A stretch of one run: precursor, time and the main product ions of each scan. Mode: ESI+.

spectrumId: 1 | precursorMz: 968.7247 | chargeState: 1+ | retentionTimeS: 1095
               M/Z relative abundance
-------------------------------------
          968.7235                100
          951.7227                  6
          950.7123                 16
          881.6422                 12
          880.6370                 60
          879.6299                  6
          868.6373                  6
          841.6144                  5
          840.6071                 10
          839.6368                  6
          838.6213                 12
          838.5834                 12
          837.6240                  7
          822.5932                  7
          821.6287                  6
          792.5482                  6
          768.5422                  8
          767.5414                 11
          751.5441                  6
          735.5496                  6
          727.5150                  6
          726.5009                 22
          721.5370                  7
          696.4948                  5
          686.4631                  7
          669.5154                  6
          616.4323                  5
          517.3152                  6
          492.2979                  6
          459.3474                  5
          366.1528                  6
          322.2011                  5
          312.2227                  6
          281.1357                  8
          266.1452                  6
          223.0932                  7
END

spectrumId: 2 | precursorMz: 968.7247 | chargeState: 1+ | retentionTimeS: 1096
               M/Z relative abundance
-------------------------------------
          968.7233                100
          950.7159                 22
          908.6935                 22
          880.6362                 47
          869.6624                 15
          856.6360                 13
          841.6176                 27
          840.6052                 28
          839.6058                 24
          838.6227                 22
          822.6177                 11
          792.5439                 16
          768.5483                 13
          740.4745                 11
          727.5471                 12
          726.5367                 16
          726.4970                 25
          708.4910                 12
          686.4672                 14
          668.4504                 11
          656.4946                 15
          616.4307                 13
          598.4213                 20
          585.4061                 18
          585.3696                 11
          557.3430                 11
          544.4025                 11
          544.3679                 21
          543.3967                 11
          503.3346                 11
          502.3214                 12
          492.2650                 17
          463.3037                 12
          359.1849                 12
          345.2741                 17
          335.2198                 14
END

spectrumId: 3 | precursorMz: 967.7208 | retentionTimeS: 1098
               M/Z relative abundance
-------------------------------------
          967.7218                100
          949.7148                  5
          907.7012                  7
          880.6266                  4
          879.6310                 20
          840.5992                  9
          839.6011                 44
          838.6293                  4
          837.6177                  8
          837.5845                  4
          821.5896                  6
          820.6144                  7
          791.5810                  4
          767.5394                 13
          727.5386                  5
          726.5494                  4
          725.4952                  6
          725.4628                  8
          709.5350                  8
          709.4674                  5
          708.5520                  5
          698.4686                  6
          686.5057                  6
          685.4650                 11
          669.5101                  5
          629.4308                  4
          615.4219                  5
          562.3857                  6
          543.4052                  4
          517.3555                  6
          503.3691                  6
          449.2535                  4
          417.3338                  6
          405.2171                  6
          151.1069                  5
          135.0766                  5
END

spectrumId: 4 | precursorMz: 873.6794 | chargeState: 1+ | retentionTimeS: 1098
               M/Z relative abundance
-------------------------------------
          873.6769                100
          855.6682                 16
          743.5406                 13
          731.5468                  5
          719.5411                  8
          702.5356                  7
          701.5325                 22
          673.4988                  4
          655.4893                  8
          631.4536                 16
          618.4448                 15
          617.4290                  4
          595.2557                 27
          575.4229                  6
          575.3945                 12
          562.3847                  7
          561.3779                  5
          559.4316                 10
          559.3939                  5
          557.4161                  4
          547.3625                  4
          535.2309                 12
          503.3678                  8
          493.3063                  6
          491.2937                  6
          478.3275                  4
          463.2643                  5
          405.2938                 17
          393.2263                 11
          380.2139                  6
          335.1482                  5
          321.2014                  8
          276.2053                  6
          263.2007                  6
          240.0573                  4
          165.0873                  6
END

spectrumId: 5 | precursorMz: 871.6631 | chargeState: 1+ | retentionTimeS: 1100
               M/Z relative abundance
-------------------------------------
          871.6652                100
          854.6534                  5
          853.6539                 11
          741.5587                  5
          741.5322                  5
          729.5285                 10
          717.5188                  8
          700.5291                  6
          699.5186                 18
          672.4843                  6
          671.4847                 11
          657.4653                  4
          654.4747                  4
          643.4547                  4
          629.4422                 13
          616.4288                 12
          601.4109                  4
          573.3712                  8
          561.3714                  3
          557.4191                 10
          545.3448                  4
          533.3817                  8
          520.3722                  3
          501.3539                  5
          476.2708                  7
          475.2952                  5
          463.2948                  3
          403.3479                  3
          330.2792                  5
          323.1474                  3
          319.2245                  5
          315.1915                  5
          279.1170                  5
          253.0698                  4
          202.0551                  4
          181.0478                  3
END

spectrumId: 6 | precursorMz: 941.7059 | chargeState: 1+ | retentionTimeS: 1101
               M/Z relative abundance
-------------------------------------
          941.7048                100
          923.6912                  9
          895.6686                  7
          880.3510                  7
          855.6299                  9
          854.6193                  7
          853.6167                 59
          841.6179                 11
          814.5896                 15
          813.5851                 90
          812.5859                  6
          811.5701                  8
          795.5755                 50
          793.5583                  7
          785.5880                  9
          780.5863                  6
          751.5405                  6
          726.4962                 10
          725.4977                 64
          713.4965                  9
          702.4899                  7
          701.4974                 11
          699.4798                  6
          683.4813                  7
          673.4656                 15
          662.4662                  6
          661.4632                 33
          645.4669                 17
          643.4535                  6
          631.4511                  7
          629.4744                 11
          601.4057                  8
          575.4260                 10
          557.3444                  8
          505.3510                  8
          378.2708                  7
END

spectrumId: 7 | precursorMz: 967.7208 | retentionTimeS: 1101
               M/Z relative abundance
-------------------------------------
          967.7218                100
          949.7051                  7
          931.7097                  4
          907.6985                  9
          882.6539                  9
          881.6371                  5
          879.6355                 16
          840.6076                 10
          839.6030                 60
          838.6205                  4
          838.5883                  6
          837.5900                 11
          821.5896                 10
          813.5795                  4
          767.5776                  4
          767.5401                  8
          751.5121                 13
          726.5398                  6
          726.4973                  4
          725.4883                  5
          725.4630                  7
          710.4722                  7
          709.4659                 24
          672.4862                  4
          667.4543                  5
          629.4359                  5
          627.4281                  4
          615.4197                  5
          615.3779                  5
          557.4205                  4
          535.3532                  4
          525.3591                  4
          463.2615                  6
          349.1976                  6
          321.1682                  4
          251.1236                  6
END

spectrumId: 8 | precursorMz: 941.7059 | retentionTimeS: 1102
               M/Z relative abundance
-------------------------------------
          941.7059                 88
          923.6972                 12
          854.6241                 14
          853.6193                 40
          841.6165                  9
          814.5881                 17
          813.5862                100
          811.5706                 13
          796.5764                 12
          795.5736                 42
          793.5624                  5
          785.5854                  9
          756.5838                  6
          743.5457                  7
          741.5085                 13
          739.5181                  6
          725.4962                 46
          723.4893                  5
          713.4987                 11
          701.4971                 53
          684.4943                  7
          683.4823                  6
          673.4639                 15
          662.4677                  6
          661.4644                 23
          645.4688                 19
          643.4546                 23
          629.4720                 10
          629.4376                  8
          611.4619                  7
          573.3797                  6
          539.3359                  6
          501.3839                  6
          501.3558                  8
          461.4217                  5
          347.2200                  5
END

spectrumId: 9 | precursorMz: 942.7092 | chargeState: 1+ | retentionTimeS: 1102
               M/Z relative abundance
-------------------------------------
          942.7089                 77
          925.7090                 10
          924.7070                  9
          855.6320                 22
          854.6179                 38
          816.6031                  6
          815.5946                  8
          814.5892                100
          813.5824                 10
          812.5743                  9
          806.6026                  7
          796.5762                 17
          795.5734                  6
          785.5955                  6
          784.5828                  7
          742.4920                 10
          727.4984                  9
          726.4971                 35
          725.5012                 17
          714.5030                 14
          702.4984                 39
          701.5007                 11
          684.4894                  8
          662.4702                 13
          645.4713                 11
          628.4609                  6
          627.4777                  7
          617.4759                  8
          516.3287                  8
          502.3538                 10
          477.3491                  8
          391.2800                  7
          273.1864                  7
          252.1308                  9
          217.0796                  9
           90.9755                  7
END

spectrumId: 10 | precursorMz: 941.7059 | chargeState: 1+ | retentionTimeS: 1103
               M/Z relative abundance
-------------------------------------
          941.7078                 77
          895.6663                  5
          853.6160                 45
          841.6165                 12
          835.6041                  5
          815.5993                  6
          814.5863                  8
          813.5858                100
          811.5734                 11
          797.5915                  5
          796.5779                  8
          795.5739                 32
          793.5516                  5
          785.5947                  7
          726.5012                  7
          725.4966                 40
          713.4944                  6
          702.4999                 10
          701.4957                 84
          685.4985                  6
          684.4918                 21
          683.4859                 19
          673.4623                  8
          661.4623                 31
          645.5412                  5
          645.4676                  8
          644.4577                  7
          643.4578                  6
          629.4750                  6
          629.4379                  6
          575.4278                  6
          573.3762                  6
          529.3488                  5
          501.3543                 13
          237.1086                  6
           95.0861                  7
END

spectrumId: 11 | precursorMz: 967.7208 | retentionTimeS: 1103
               M/Z relative abundance
-------------------------------------
          967.7197                 76
          950.7159                  3
          949.7069                  5
          931.7003                  3
          921.6768                  7
          882.6523                  4
          881.6491                  6
          879.6302                 27
          867.6353                  4
          840.6041                 13
          839.5991                100
          837.5831                  9
          822.5920                  3
          821.5911                 24
          809.5841                  4
          795.5767                  4
          785.5206                  4
          752.5105                  3
          751.5114                 29
          745.4804                  3
          739.5151                  6
          727.5140                  4
          726.4635                  5
          725.4986                  3
          709.4651                 21
          707.5200                  4
          699.4762                  8
          697.4626                  4
          687.4844                 15
          671.4833                  8
          642.4824                  3
          615.3849                  3
          603.3848                  6
          545.3751                  3
          527.3692                  7
          419.2737                  4
END

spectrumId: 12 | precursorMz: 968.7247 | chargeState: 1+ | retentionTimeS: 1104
               M/Z relative abundance
-------------------------------------
          968.7253                100
          951.7278                  6
          950.7085                 11
          922.6829                  5
          882.6561                  6
          880.6376                 22
          868.6379                  4
          841.6075                  9
          840.6020                 66
          839.6046                 17
          838.5908                 12
          823.5977                  8
          822.5952                 20
          821.5897                  4
          814.5432                  5
          813.5199                  4
          807.6022                  4
          780.5469                  4
          752.5182                 15
          728.5107                  8
          727.5491                  8
          712.4886                  4
          711.5002                  4
          711.4720                  4
          710.5063                  5
          710.4646                  7
          709.4579                  5
          699.4744                  4
          688.4843                 16
          687.4827                  6
          672.4880                 12
          670.4688                  8
          601.3995                  5
          586.4154                  4
          378.1915                  4
          230.2483                  4
END

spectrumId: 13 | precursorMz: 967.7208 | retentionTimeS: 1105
               M/Z relative abundance
-------------------------------------
          967.7206                 90
          950.7096                  5
          949.7106                 10
          921.6777                  8
          907.6923                  5
          881.6498                  5
          880.6351                  9
          879.6309                 33
          867.6361                  5
          841.6143                  5
          840.6054                 18
          839.6007                100
          837.5860                 13
          822.5942                 11
          821.5883                 37
          819.5764                  5
          811.5994                  5
          767.5093                  5
          752.5160                  4
          751.5105                 27
          739.5110                  7
          728.5138                 10
          727.5109                 49
          710.5074                 17
          709.4952                 13
          709.4666                 12
          699.4817                 20
          687.4801                 28
          671.4866                  9
          670.4789                  6
          669.4693                 11
          599.3949                  6
          586.3892                  8
          527.3727                  8
          517.3495                  5
          487.3812                  5
END

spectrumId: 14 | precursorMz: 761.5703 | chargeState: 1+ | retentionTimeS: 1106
               M/Z relative abundance
-------------------------------------
          761.5706                 67
          727.5675                  4
          715.5264                 19
          657.5222                  4
          637.4833                  2
          619.4748                  4
          604.4763                 12
          603.4741                100
          587.4473                  3
          365.1920                 14
          333.2025                  3
          319.1516                  5
          301.1418                  4
          259.1308                  2
          251.1275                  4
          208.1026                  3
          207.0990                 47
END

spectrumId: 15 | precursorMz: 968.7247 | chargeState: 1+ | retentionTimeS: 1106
               M/Z relative abundance
-------------------------------------
          968.7233                100
          951.7290                  6
          950.7157                 10
          922.6823                  5
          881.6343                  6
          880.6343                 25
          862.6239                  4
          841.6108                  7
          840.6046                 70
          839.6030                 16
          838.5900                 10
          837.5778                  8
          822.5914                 32
          821.5833                  8
          820.5723                  6
          812.6095                  7
          806.5930                  5
          768.5157                 10
          752.5168                 15
          740.5177                  7
          728.5141                 35
          727.5137                 19
          712.5187                  6
          711.5153                  9
          710.5061                  8
          710.4713                  5
          700.4836                 11
          698.5051                  6
          688.4824                 10
          687.4841                 12
          672.4861                  8
          671.4877                  6
          640.5006                  5
          587.3843                  7
          586.3873                  5
          557.3431                  5
END

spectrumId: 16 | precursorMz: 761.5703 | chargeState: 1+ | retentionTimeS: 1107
               M/Z relative abundance
-------------------------------------
          761.5720                 66
          727.5650                  5
          715.5260                 18
          701.5323                  2
          697.5176                  6
          657.5216                  3
          647.5027                  2
          637.4760                  3
          619.4680                  7
          605.4570                  2
          604.4780                 12
          603.4752                100
          587.4438                  6
          451.3553                  2
          365.1920                 18
          347.1785                  3
          331.1857                  4
          319.1491                  2
          303.1565                  2
          207.0988                 64
          203.1790                  3
          195.0983                  2
          137.1330                  2
          135.0406                  4
          107.0878                  2
           71.0845                  2
END

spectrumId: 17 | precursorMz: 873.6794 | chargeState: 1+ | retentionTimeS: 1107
               M/Z relative abundance
-------------------------------------
          873.6788                 90
          855.6676                 15
          771.5706                  4
          744.5479                 14
          743.5433                100
          742.5335                  5
          731.5436                  4
          702.5433                  3
          701.5278                  2
          673.5031                  3
          631.4523                  2
          618.4468                  2
          594.2507                  2
          575.4276                  2
          559.4347                  6
          380.2165                  2
END

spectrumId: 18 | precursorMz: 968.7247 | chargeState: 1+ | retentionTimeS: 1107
               M/Z relative abundance
-------------------------------------
          968.7238                 98
          950.7098                  9
          922.6821                 11
          880.6364                 21
          879.6299                 10
          862.6271                  6
          842.6172                 11
          841.6094                 13
          840.6022                100
          839.6085                 11
          838.6177                  7
          838.5848                 10
          822.5961                 24
          820.5762                  9
          812.6048                  7
          768.5082                  5
          752.5157                 26
          751.5101                 10
          740.5140                  8
          728.5151                 76
          727.5131                 17
          712.5153                  6
          711.5136                 15
          710.5088                 19
          709.4974                  7
          688.4792                 13
          688.4512                  6
          687.4813                 16
          672.4869                  6
          670.4745                  8
          657.4985                  6
          655.4473                  6
          630.4444                  7
          587.3879                 10
          527.3678                  6
          107.0455                  6
END

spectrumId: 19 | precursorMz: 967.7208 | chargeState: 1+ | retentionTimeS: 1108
               M/Z relative abundance
-------------------------------------
          967.7202                100
          949.7089                  6
          947.7064                  4
          921.6787                  9
          881.6451                  5
          880.6361                  4
          879.6315                 21
          841.6188                 12
          840.6049                  9
          839.6010                 70
          837.5846                 16
          827.5970                  5
          823.6091                  5
          822.5967                 10
          821.5903                 19
          811.6015                  5
          768.6121                  4
          767.5518                  5
          767.4960                  4
          751.5114                 28
          739.5112                  7
          728.5145                 10
          727.5126                 96
          711.5154                 13
          710.5093                 13
          709.5001                 23
          699.4839                  5
          687.4799                 17
          669.4684                  8
          656.4664                  5
          655.4861                  8
          653.4783                  4
          543.4049                  6
          527.3729                  7
          517.2789                  4
          445.2546                  5
END

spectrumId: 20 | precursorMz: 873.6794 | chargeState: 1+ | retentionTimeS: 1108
               M/Z relative abundance
-------------------------------------
          873.6799                100
          855.6672                  8
          771.5701                  2
          744.5472                 12
          743.5430                 83
          742.5341                  2
          731.5488                  2
          699.4835                  3
          673.5023                  5
          631.4559                  2
          615.4625                  2
          559.4320                  6
          534.3535                  2
          533.3420                  2
          501.3518                  2
          473.3226                  2
          461.2882                  3
          321.2357                  3
END

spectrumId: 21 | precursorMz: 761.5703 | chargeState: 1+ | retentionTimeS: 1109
               M/Z relative abundance
-------------------------------------
          761.5731                100
          715.5270                  7
          657.5176                  4
          647.5036                  4
          645.5127                  3
          636.4967                  3
          631.4434                  3
          620.4731                  2
          619.4678                  2
          605.4758                  2
          604.4823                  4
          603.4769                 67
          601.4593                  4
          591.4687                  5
          494.3718                  2
          479.3472                  2
          479.3139                  2
          477.3317                  5
          447.3285                  3
          367.2092                  4
          365.1931                 15
          349.1975                  3
          299.2751                  2
          298.2249                  2
          253.1960                  4
          251.1240                  4
          222.1192                  2
          207.0987                 41
          206.1271                  4
          195.0966                  2
          193.0841                  3
          175.1091                  5
          149.0547                  3
          135.0412                  3
          125.0575                  2
          119.0867                  2
END

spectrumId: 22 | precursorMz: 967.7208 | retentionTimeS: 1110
               M/Z relative abundance
-------------------------------------
          967.7207                 82
          949.7033                  6
          921.6771                 14
          882.6520                  4
          881.6458                 23
          879.6320                 16
          842.6192                  5
          841.6134                  9
          840.6066                 15
          839.6006                 49
          838.5848                  6
          837.5878                 12
          822.5885                  4
          821.5933                 14
          819.5740                  9
          811.6096                  7
          807.6009                  4
          767.5406                  8
          752.5130                  4
          751.5140                 19
          739.5067                  4
          728.5164                 12
          727.5100                100
          711.5134                  4
          710.5073                 21
          709.5014                 27
          699.4774                 10
          687.4836                  9
          655.4506                  3
          641.4380                  4
          628.4271                  4
          599.3881                  3
          527.3699                  4
          368.2077                  3
          335.2178                  4
          109.1010                  4
END

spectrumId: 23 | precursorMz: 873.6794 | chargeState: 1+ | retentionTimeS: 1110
               M/Z relative abundance
-------------------------------------
          873.6788                 94
          855.6680                  7
          772.5720                  3
          771.5709                  3
          744.5473                 15
          743.5443                100
          742.5370                  5
          731.5428                  4
          715.5521                  3
          713.5345                  3
          673.5023                  3
          631.4511                  3
          629.4363                  2
          559.4348                  4
          543.3635                  3
          476.3062                  2
          445.2861                  2
END

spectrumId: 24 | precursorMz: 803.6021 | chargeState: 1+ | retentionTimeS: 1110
               M/Z relative abundance
-------------------------------------
          803.5994                 82
          801.5856                 64
          785.5795                  9
          758.6014                 12
          757.5963                 46
          673.4675                 26
          659.5242                 17
          644.4596                 23
          639.5475                 17
          615.4955                 12
          615.4533                  8
          614.4804                  8
          603.4594                100
          601.4416                  8
          601.4158                 10
          575.4272                 18
          573.3747                 28
          560.3694                 29
          547.3820                  8
          545.3395                  8
          532.3718                 15
          518.3555                 11
          517.3470                 11
          501.3571                 11
          491.3361                 16
          461.3585                 51
          449.2876                 17
          431.3147                  9
          407.2036                 15
          389.2295                 26
          347.2179                 24
          336.1554                 11
          325.2396                 30
          305.1683                  8
          269.2092                 16
          240.0619                 15
END

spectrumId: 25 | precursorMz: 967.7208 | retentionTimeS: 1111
               M/Z relative abundance
-------------------------------------
          967.7209                100
          949.7094                  9
          921.6853                 16
          907.7040                  6
          881.6473                 13
          880.6326                  5
          879.6336                 13
          865.6114                  5
          841.6123                  8
          840.6014                  7
          839.6044                 27
          838.5825                  5
          837.5844                  9
          822.5981                  4
          821.5986                  6
          819.5742                 12
          811.6037                  7
          807.5403                  5
          791.5413                  4
          769.5659                  4
          768.5460                  4
          767.5426                 12
          751.5103                 10
          749.5400                  4
          739.5125                  7
          728.5140                  5
          727.5100                 57
          711.4807                  6
          710.5139                  8
          709.4990                 12
          695.4818                  4
          655.4888                  6
          653.4757                  5
          647.5118                  4
          543.4049                  9
          528.3731                  4
END

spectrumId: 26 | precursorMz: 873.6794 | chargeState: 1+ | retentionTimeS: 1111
               M/Z relative abundance
-------------------------------------
          873.6784                100
          856.6656                  3
          855.6699                 12
          771.5742                  4
          744.5428                 12
          743.5417                 97
          742.5314                  4
          673.4953                  4
          587.3918                  4
          559.4297                  4
          557.4165                  2
          543.3644                  2
          517.3218                  3
          361.2711                  2
          319.2243                  3
          221.0759                  2
END

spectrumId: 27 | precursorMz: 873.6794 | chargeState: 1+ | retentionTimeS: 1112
               M/Z relative abundance
-------------------------------------
          873.6800                100
          856.6782                  3
          855.6713                 20
          771.5751                  5
          744.5450                 16
          743.5439                 96
          742.5341                  6
          731.5431                  6
          673.5083                  4
          615.3876                  2
          575.4327                  2
          559.4353                  5
          445.2919                  3
END

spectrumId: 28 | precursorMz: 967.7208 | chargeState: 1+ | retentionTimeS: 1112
               M/Z relative abundance
-------------------------------------
          967.7186                100
          949.7099                  8
          921.6816                 18
          907.6931                  5
          881.6460                 12
          880.6318                  6
          879.6344                 13
          863.6359                  6
          841.6132                 19
          839.6012                 29
          838.5870                 11
          837.5853                 26
          821.6296                  4
          821.5923                  6
          819.5734                  7
          811.6103                  9
          807.5833                  4
          807.5406                  8
          791.5499                  8
          781.5802                  5
          767.5449                 23
          751.5121                  7
          729.5323                  4
          727.5109                 34
          711.5532                  4
          711.4792                  4
          710.5129                  7
          709.4639                  5
          671.5323                  4
          671.4795                  5
          655.4905                  5
          570.3796                  5
          543.3666                  6
          527.3697                  5
          277.1432                  4
          271.1691                  4
END

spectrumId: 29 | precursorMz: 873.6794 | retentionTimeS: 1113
               M/Z relative abundance
-------------------------------------
          873.6794                100
          856.6708                  3
          855.6680                 18
          771.5734                  6
          744.5439                 17
          743.5427                100
          742.5305                  4
          731.5481                  4
          673.5014                  4
          659.4792                  3
          647.4124                  3
          617.4039                  2
          575.4337                  3
          559.4345                  3
          559.3558                  2
          543.3668                  3
          519.3613                  3
          517.3134                  2
          407.2393                  2
          253.0656                  3
END

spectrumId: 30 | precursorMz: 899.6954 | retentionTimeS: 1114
               M/Z relative abundance
-------------------------------------
          899.6950                100
          882.6901                  6
          881.6839                 23
          811.6046                 34
          798.5917                  3
          797.5894                 12
          783.6132                  4
          773.5878                 10
          770.6018                 11
          769.5917                  6
          769.5637                  5
          757.5508                  5
          756.5820                  5
          755.5733                  7
          730.5670                  6
          727.5411                  4
          715.5460                  5
          687.5201                  6
          672.4897                  6
          671.4836                  4
          659.4791                  8
          646.4830                  4
          643.4888                  3
          613.4752                  4
          587.4637                  3
          585.4487                  4
          575.4309                  3
          560.4030                  5
          545.3809                  3
          531.3648                  4
          529.4109                  3
          503.2999                  3
          431.3104                  4
          419.2368                  3
          379.2862                  3
          321.2423                  3
END

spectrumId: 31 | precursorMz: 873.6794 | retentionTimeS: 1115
               M/Z relative abundance
-------------------------------------
          873.6800                100
          855.6708                 10
          771.5757                  6
          744.5465                 18
          743.5422                 80
          742.5328                  5
          731.5493                  6
          702.5327                  2
          677.7469                  2
          676.4464                  2
          674.5026                  2
          673.4976                  4
          655.4517                  2
          645.4632                  2
          631.4454                  2
          630.4067                  2
          618.4395                  3
          603.3773                  3
          602.4153                  2
          598.4465                  2
          596.2591                  2
          595.2557                  4
          588.3933                  2
          573.3754                  2
          559.4274                  2
          557.4147                  2
          549.3303                  2
          505.3464                  3
          433.2867                  2
          408.0506                  2
          375.1779                  3
          321.2368                  2
          244.2122                  2
          128.1158                  2
          123.0430                  2
END

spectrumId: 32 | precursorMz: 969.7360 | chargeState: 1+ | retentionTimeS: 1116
               M/Z relative abundance
-------------------------------------
          969.7375                100
          952.7303                  3
          951.7277                  7
          933.7078                  4
          923.6879                  4
          882.6532                  5
          881.6452                  2
          881.6126                  3
          849.6171                  3
          843.6260                  2
          842.6193                  2
          841.6177                 13
          839.6001                 15
          815.5989                  4
          799.6055                  2
          797.5815                  4
          781.5496                  2
          713.4891                  4
          701.5001                  2
          700.4938                  2
          699.5148                  2
          687.4721                  2
          658.5057                  2
          655.4854                  2
          645.4284                  2
          615.4298                  3
          601.4504                  2
          487.3761                  3
          447.2773                  2
          447.2352                  2
          433.2520                  2
          350.1660                  3
          333.2006                  2
          198.0496                  3
          149.1309                  2
           59.0593                  3
END

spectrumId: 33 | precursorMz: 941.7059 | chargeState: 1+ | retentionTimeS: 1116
               M/Z relative abundance
-------------------------------------
          941.7057                100
          841.6509                  4
          841.6169                 11
          815.6034                  9
          814.6551                  5
          814.5861                 10
          813.5862                 72
          812.6165                  5
          811.5739                 14
          808.5809                  4
          795.5781                 19
          787.6190                  5
          786.5943                  6
          785.5848                 10
          784.5829                  6
          769.5533                  4
          741.5297                  6
          727.4787                  4
          725.4948                  6
          701.4632                  9
          686.4659                  6
          685.4670                100
          642.4436                  5
          641.4009                  4
          629.4732                  7
          615.4280                  6
          610.4503                  6
          562.3861                  4
          533.3790                  6
          487.2697                  6
          445.2154                  4
          436.2787                  7
          394.1927                  5
          349.1578                  4
          106.0375                  6
           91.0542                  6
END

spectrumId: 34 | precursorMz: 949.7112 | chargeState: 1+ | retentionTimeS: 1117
               M/Z relative abundance
-------------------------------------
          949.7111                100
          932.7018                  3
          931.7013                  9
          862.6259                  3
          861.6234                 16
          833.6222                  1
          823.6098                  1
          821.6236                  2
          821.5845                  3
          820.6180                  1
          819.5737                  1
          809.5845                  5
          791.5742                  1
          780.5857                  4
          779.5783                  2
          777.5597                  1
          776.5903                  1
          721.5057                  2
          709.4930                  1
          696.4973                  2
          695.4818                  1
          669.4689                  2
          667.4538                  3
          639.4976                  1
          637.4806                  3
          637.4428                  1
          625.4440                  1
          609.4005                  2
          557.3814                  1
          555.3677                  1
          546.3464                  1
          529.3530                  1
          503.3755                  1
          485.3541                  1
          447.3455                  2
          158.9623                  2
END

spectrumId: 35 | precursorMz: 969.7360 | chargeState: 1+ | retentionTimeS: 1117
               M/Z relative abundance
-------------------------------------
          969.7368                100
          952.7294                  2
          951.7254                  6
          924.6955                  2
          923.6775                  2
          909.7191                  1
          882.6562                  2
          881.6456                  3
          867.6403                  2
          843.6229                  3
          842.6265                  2
          841.6136                  7
          840.6092                  4
          839.6009                 15
          797.5931                  2
          783.6094                  2
          783.5647                  2
          766.6072                  2
          729.4883                  2
          727.5331                  2
          715.5033                  1
          713.4891                  3
          712.4852                  2
          711.4760                  2
          700.4808                  2
          655.4924                  2
          589.3744                  1
          528.3488                  2
          445.2629                  1
          411.2546                  1
          389.2677                  2
          369.2306                  3
          365.2745                  2
          357.2705                  2
          267.1589                  1
          177.0887                  2
END

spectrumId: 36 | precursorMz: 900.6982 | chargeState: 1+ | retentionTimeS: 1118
               M/Z relative abundance
-------------------------------------
          900.6993                100
          883.6977                  7
          882.6891                 37
          855.6762                  5
          825.6078                  4
          815.5820                  4
          812.6102                 34
          811.6027                 17
          799.6028                  9
          798.5927                 17
          788.6080                  4
          788.5672                  5
          786.5913                  5
          784.6166                  4
          782.5963                  4
          774.5892                  4
          772.5796                  6
          771.6063                 20
          771.5536                  5
          770.5961                 11
          759.5616                  4
          746.5598                  5
          742.5643                  3
          728.5407                  7
          716.5566                  3
          661.4872                  3
          658.4770                  5
          645.4261                  4
          644.4696                  4
          630.4829                  4
          588.4678                 11
          535.3561                  4
          504.3711                  5
          367.1759                  4
          321.2378                  6
          177.1631                  4
END

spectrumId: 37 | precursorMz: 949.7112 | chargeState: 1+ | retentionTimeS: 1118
               M/Z relative abundance
-------------------------------------
          949.7106                100
          932.7046                  6
          931.7003                 17
          865.6550                  2
          862.6213                  4
          861.6220                 23
          837.6196                  3
          833.6119                  2
          832.6137                  2
          821.6141                  4
          821.5853                  6
          820.6166                  4
          819.5840                  3
          809.5887                  4
          806.6114                  2
          780.5827                  6
          779.6123                  1
          779.5759                  2
          766.5613                  2
          737.5361                  2
          725.4918                  2
          709.5129                  2
          696.4899                  5
          694.4666                  2
          681.4641                  2
          669.4719                  2
          637.4774                  3
          635.4633                  2
          600.3979                  1
          587.3926                  2
          585.3716                  2
          583.3549                  2
          541.3516                  2
          501.3602                  2
          319.2222                  2
          138.0277                  2
END

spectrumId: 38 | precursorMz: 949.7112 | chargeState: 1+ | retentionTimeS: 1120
               M/Z relative abundance
-------------------------------------
          949.7106                100
          932.7069                  5
          931.6973                  8
          862.6301                  5
          861.6209                 22
          849.6174                  2
          833.6274                  1
          831.6107                  2
          821.5914                  7
          820.6191                 12
          820.5817                  2
          819.6148                  2
          819.5760                  4
          809.5924                  2
          793.5523                  1
          780.5858                  4
          779.5926                  2
          766.5760                  2
          737.5297                  1
          709.5070                  2
          696.4908                  5
          681.4682                  2
          670.4702                  1
          669.4692                  2
          668.4598                  1
          653.4707                  2
          639.4260                  2
          638.4851                  2
          637.4832                  3
          612.4357                  1
          569.3425                  2
          363.2509                  2
          319.2253                  2
          305.1667                  1
          267.0805                  2
          107.0837                  2
END

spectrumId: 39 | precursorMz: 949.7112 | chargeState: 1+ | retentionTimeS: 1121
               M/Z relative abundance
-------------------------------------
          949.7115                100
          932.7056                  5
          931.6997                 21
          862.6263                  9
          861.6216                 30
          837.6230                  3
          833.6328                  1
          831.6095                  1
          823.6127                  2
          821.5881                  2
          820.6219                 10
          819.5948                  7
          809.5937                  2
          787.4975                  2
          781.5884                  2
          780.5903                  6
          779.5827                  3
          777.5604                  1
          765.5632                  2
          723.5161                  2
          709.4630                  2
          708.4959                  2
          696.4946                  4
          681.4713                  2
          680.4977                  2
          670.4753                  2
          669.4702                  6
          667.4523                  2
          653.4761                  2
          637.4830                  3
          636.4771                  3
          565.3857                  2
          559.3860                  1
          556.3221                  1
          503.3004                  2
          319.2255                  5
END

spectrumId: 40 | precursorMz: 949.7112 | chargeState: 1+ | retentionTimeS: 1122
               M/Z relative abundance
-------------------------------------
          949.7113                100
          932.7036                  5
          931.7018                 17
          862.6322                  2
          861.6206                 25
          849.6210                  2
          837.6230                  4
          832.6160                  2
          821.6117                  2
          820.6177                 16
          819.6106                  7
          819.5750                  4
          817.5641                  2
          809.5922                  3
          807.5715                  2
          797.5931                  1
          795.5712                  2
          781.5939                  2
          780.5900                  6
          779.5754                  2
          778.5732                  2
          777.5614                  3
          738.5364                  3
          737.5267                  2
          724.5135                  2
          709.5052                  3
          696.4916                  2
          665.4692                  2
          637.4762                  2
          635.4603                  1
          615.4960                  1
          600.3925                  2
          545.3453                  2
          487.3018                  2
          415.2837                  2
          319.2240                  4
END

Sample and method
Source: Austrobuxus carunculatus
Preparation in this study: Fruit extracted with ethyl acetate; Agilent 6540 Q-TOF LC-MS/MS, DDA, positive ionisation.
Study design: Ethyl acetate extract of Austrobuxus carunculatus fruit was analysed by data-dependent LC-MS/MS in positive ionisation mode for natural product profiling. No comparison groups are defined.
This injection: extract: ethyl acetate; material: fruit; method: Agilent 6540 Q-TOF, DDA, positive mode
Title: Austrobuxus carunculatus submission
